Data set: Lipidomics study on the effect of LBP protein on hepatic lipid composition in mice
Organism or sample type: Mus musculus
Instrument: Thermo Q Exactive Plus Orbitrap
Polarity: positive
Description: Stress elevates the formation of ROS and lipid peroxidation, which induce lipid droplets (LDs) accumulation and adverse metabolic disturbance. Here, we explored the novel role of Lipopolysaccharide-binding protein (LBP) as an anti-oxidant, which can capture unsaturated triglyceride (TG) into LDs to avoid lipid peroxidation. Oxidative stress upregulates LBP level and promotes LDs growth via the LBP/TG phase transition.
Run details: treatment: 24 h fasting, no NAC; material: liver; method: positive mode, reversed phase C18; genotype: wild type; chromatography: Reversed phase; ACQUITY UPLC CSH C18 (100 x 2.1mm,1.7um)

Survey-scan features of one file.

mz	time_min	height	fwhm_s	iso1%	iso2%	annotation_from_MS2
218.6993	16.57	2.9e7	5	20	-
218.9432	16.57	2.7e7	5	-	-
1705.5181	16.57	2.2e7	6	116	77
218.9500	16.57	1.8e7	5	-	-
900.7988	16.59	2.2e9	10	63	23
1757.5505	16.59	2.4e7	7	113	72
225.1962	16.59	2.3e7	10	22	-
225.2033	16.59	1.6e7	8	23	-
603.5332	16.61	1.6e7	11	37	-
225.4470	16.62	1.6e7	10	-	-
900.6939	16.62	1.5e7	8	71	-
984.8944	16.64	2.0e7	17	64	-
970.8793	16.64	1.6e7	12	73	-	C62H116NO6+
905.7537	16.64	1.3e7	15	60	-
913.8026	16.64	1.2e7	6	-	-
976.8304	16.66	4.2e7	6	67	-	TG 60:8, C63H106O6 [M+NH4]+
924.7986	16.68	1.5e8	6	66	-	TG 56:6, C59H102O6 [M+NH4]+
950.8143	16.68	1.4e8	6	72	-
952.8298	16.72	2.3e8	9	72	30	TG 58:6, C61H106O6 [M+NH4]+
836.7685	16.72	4.9e7	4	61	19	TG 49:1, C52H98O6 [M+NH4]+
862.7842	16.73	2.2e8	6	61	20	TG 51:2, C54H100O6 [M+NH4]+
369.3506	16.73	6.2e7	4	33	-	C27H45+
666.6180	16.73	3.8e7	4	46	-	CE 18:2, C45H76O2 [M+NH4]+
888.7993	16.75	5.7e8	4	62	22	TG 53:3, C56H102O6 [M+NH4]+
914.8147	16.75	2.2e8	6	66	31	TG 55:4, C58H104O6 [M+NH4]+
896.7676	16.75	1.2e7	13	-	-
978.8463	16.77	4.6e7	9	68	42	TG 60:7, C63H108O6 [M+NH4]+
940.8299	16.77	1.5e7	6	80	-	TG 57:5, C60H106O6 [M+NH4]+
942.8433	16.77	1.4e7	6	-	-
955.8445	16.79	2.3e7	10	-	-
926.8142	16.80	5.2e8	4	68	-	TG 56:5, C59H104O6 [M+NH4]+
1010.9098	16.80	1.3e7	4	74	33
960.8926	16.84	3.3e7	16	-	-
946.8768	16.84	2.6e7	15	65	-
881.7543	16.84	1.7e7	18	-	-	C55H102O6 [M+Na]+
876.7996	16.85	3.2e9	6	60	20	TG 52:2, C55H102O6 [M+NH4]+
850.7840	16.85	8.9e8	5	62	18
577.5176	16.85	9.1e7	5	44	9	C37H69O4+
603.5341	16.85	6.7e7	5	46	13	C39H71O4+
1735.5661	16.85	4.4e7	5	125	73
219.1965	16.85	3.2e7	6	19	-
1709.5513	16.85	2.9e7	4	136	73
219.2033	16.85	2.2e7	5	18	-
1761.5807	16.85	2.0e7	6	131	72
219.4472	16.85	1.9e7	6	-	-
551.5025	16.85	1.8e7	5	40	-
219.4540	16.85	1.3e7	5	-	-
824.7685	16.87	7.9e7	5	56	16
902.8145	16.89	1.8e9	7	64	24	TG 54:3, C57H104O6 [M+NH4]+
928.8300	16.89	4.9e8	8	64	27	TG 56:4, C59H106O6 [M+NH4]+
778.7634	16.89	6.2e7	6	65	18
761.7370	16.89	3.0e7	6	67	13
225.7001	16.89	2.1e7	7	22	-
225.9509	16.89	1.4e7	7	-	-
752.7483	16.91	2.2e7	6	44	-	C48H98NO4+
735.7205	16.91	1.6e7	4	62	-
601.5189	16.91	1.2e7	5	-	-	C39H70O5 [M+H-H2O]+
986.9089	16.93	1.9e7	15	74	-
972.8926	16.93	1.6e7	14	57	-
884.8039	16.95	1.2e7	4	-	-
978.8458	16.96	1.7e7	5	69	-
980.8617	17.00	2.6e7	10	68	35	TG 60:6, C63H110O6 [M+NH4]+
961.8969	17.00	2.0e7	16	-	-
890.8145	17.01	2.5e8	5	64	23	TG 53:2, C56H104O6 [M+NH4]+
864.7997	17.01	1.2e8	4	61	19	TG 51:1, C54H102O6 [M+NH4]+
954.8456	17.01	8.5e7	9	68	-	TG 58:5, C61H108O6 [M+NH4]+
838.7842	17.01	1.4e7	4	50	22	TG 49:0, C52H100O6 [M+NH4]+
916.8298	17.03	1.5e8	7	64	27	TG 55:3, C58H106O6 [M+NH4]+
860.8048	17.03	2.9e7	4	68	20	C55H102O5 [M+NH4]+
942.8456	17.03	2.4e7	7	75	-	TG 57:4, C60H108O6 [M+NH4]+
834.7885	17.03	1.5e7	5	52	14
886.8197	17.07	1.6e7	10	58	-
369.3505	17.09	2.1e8	5	30	-	C27H45+
1320.2347	17.09	3.7e7	5	-	-
930.8452	17.12	3.6e8	7	69	30
912.8341	17.12	1.7e7	4	60	-	C59H106O5 [M+NH4]+
909.7850	17.12	1.3e7	9	48	16
878.8148	17.14	1.5e9	5	61	20	TG 52:1, C55H104O6 [M+NH4]+
904.8300	17.14	1.0e9	5	62	27	TG 54:2, C57H106O6 [M+NH4]+
956.8614	17.14	6.8e7	7	72	-
962.9079	17.14	3.6e7	10	69	19
605.5495	17.14	2.5e7	5	48	10	C39H73O4+
988.9242	17.14	2.3e7	6	61	20
577.5175	17.14	1.9e7	5	42	-	C37H69O4+
974.9090	17.14	1.6e7	7	68	21	C62H120NO6+
219.7003	17.14	1.5e7	5	21	-
1765.6111	17.14	1.3e7	5	100	68
883.7697	17.14	1.3e7	13	63	-	C55H104O6 [M+Na]+
852.7991	17.16	1.7e8	5	60	19
948.8925	17.16	2.8e7	6	56	19
579.5333	17.16	2.4e7	5	39	6
1739.5951	17.16	1.4e7	4	127	89
982.8769	17.18	1.7e7	9	69	-	C63H112O6 [M+NH4]+
806.7948	17.18	1.4e7	5	64	-
780.7789	17.19	3.6e7	4	56	16
763.7522	17.19	2.4e7	4	58	18
892.8294	17.27	6.1e7	6	64	23	TG 53:1, C56H106O6 [M+NH4]+
918.8451	17.27	6.0e7	6	67	30	TG 55:2, C58H108O6 [M+NH4]+
836.8042	17.27	4.9e7	6	61	21
862.8203	17.27	4.6e7	6	60	21	C55H104O5 [M+NH4]+
